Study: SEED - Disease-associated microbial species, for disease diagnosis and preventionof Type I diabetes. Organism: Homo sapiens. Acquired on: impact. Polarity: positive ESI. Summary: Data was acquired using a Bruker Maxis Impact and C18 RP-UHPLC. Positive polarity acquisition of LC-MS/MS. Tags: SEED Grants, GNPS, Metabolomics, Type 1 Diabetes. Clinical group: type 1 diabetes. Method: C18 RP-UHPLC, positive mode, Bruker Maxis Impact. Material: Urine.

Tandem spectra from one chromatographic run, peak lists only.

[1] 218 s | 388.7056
m/z (Th): 89.059 103.036 109.098 133.083 135.114 146.036 149.128 163.016 168.048 177.105 193.154 203.069 205.123 318.895
relative abundance: 0.38 1.00 0.22 0.31 0.53 0.15 0.34 0.15 0.38 0.19 0.14 0.16 0.29 0.17

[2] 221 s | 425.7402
m/z (Th): 89.058 103.035 133.082 144.073 177.106 207.029 225.036 233.063 243.048 251.074 269.026 277.089 403.199 424.187
relative abundance: 0.96 0.22 1.00 0.31 0.55 0.18 0.22 0.17 0.34 0.21 0.21 0.26 0.17 0.18

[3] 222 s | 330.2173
m/z (Th): 81.068 85.027 123.113 125.091 141.123 144.098 149.055 151.107 157.044 169.116 174.980 243.047 253.135 330.218
relative abundance: 0.08 1.00 0.20 0.16 0.28 0.20 0.27 0.11 0.18 0.11 0.09 0.07 0.23 0.43

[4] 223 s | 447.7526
m/z (Th): 80.053 89.058 133.081 144.073 166.087 177.107 189.047 221.132 233.064 274.135 275.138 277.086 425.209 446.198
relative abundance: 0.09 1.00 0.78 0.28 0.10 0.47 0.51 0.20 0.14 0.84 0.15 0.10 0.11 0.44

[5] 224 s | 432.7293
m/z (Th): 89.057 103.036 131.067 133.082 147.060 168.052 173.076 177.106 181.057 203.071 207.047 221.151 225.083 247.112
relative abundance: 0.73 1.00 0.20 0.43 0.15 0.12 0.11 0.37 0.29 0.15 0.14 0.12 0.13 0.12

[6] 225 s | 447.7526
m/z (Th): 89.058 124.077 133.081 134.085 144.072 166.086 177.105 189.048 207.047 251.072 274.135 276.151 277.087 446.202
relative abundance: 1.00 0.12 1.00 0.15 0.29 0.15 0.67 0.39 0.13 0.13 0.74 0.21 0.15 0.20

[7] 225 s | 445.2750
m/z (Th): 89.058 102.065 103.035 133.081 144.073 177.106 189.049 221.131 233.065 251.073 262.114 274.136 425.206 442.697
relative abundance: 1.00 0.24 0.19 0.98 0.15 0.59 0.15 0.16 0.15 0.18 0.20 0.20 0.20 0.21

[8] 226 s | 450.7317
m/z (Th): 89.057 103.036 133.082 167.081 177.107 189.049 274.135 275.141 276.151 277.155 278.145 447.724 448.225 450.731
relative abundance: 0.24 0.14 0.41 0.08 0.24 0.36 0.58 0.11 0.89 0.18 0.13 0.20 0.09 1.00

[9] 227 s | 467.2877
m/z (Th): 89.058 102.062 133.081 144.072 167.081 177.107 213.084 221.133 251.071 277.090 278.166 290.165 465.200 465.709
relative abundance: 0.72 0.12 1.00 0.22 0.11 0.54 0.27 0.13 0.11 0.13 0.14 0.16 0.25 0.12

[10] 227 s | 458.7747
m/z (Th): 86.094 89.057 103.037 133.082 144.073 167.080 177.106 278.167 279.169 280.171 281.167 368.873 378.861 457.219
relative abundance: 0.07 0.25 0.07 0.34 0.06 0.13 0.21 0.19 0.29 0.29 0.08 0.06 0.07 1.00

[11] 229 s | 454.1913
m/z (Th): 86.094 141.013 149.055 167.080 168.132 193.079 276.150 278.166 279.169 367.026 385.036
relative abundance: 0.12 0.04 0.03 0.03 0.03 0.03 0.05 1.00 0.16 0.04 0.21

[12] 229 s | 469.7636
m/z (Th): 89.058 102.065 133.082 144.074 177.106 269.099 278.167 287.103 291.148 293.162 294.166 367.026 385.035 386.032
relative abundance: 0.37 0.11 0.27 0.07 0.20 0.06 0.28 0.07 0.11 1.00 0.25 0.10 0.30 0.07
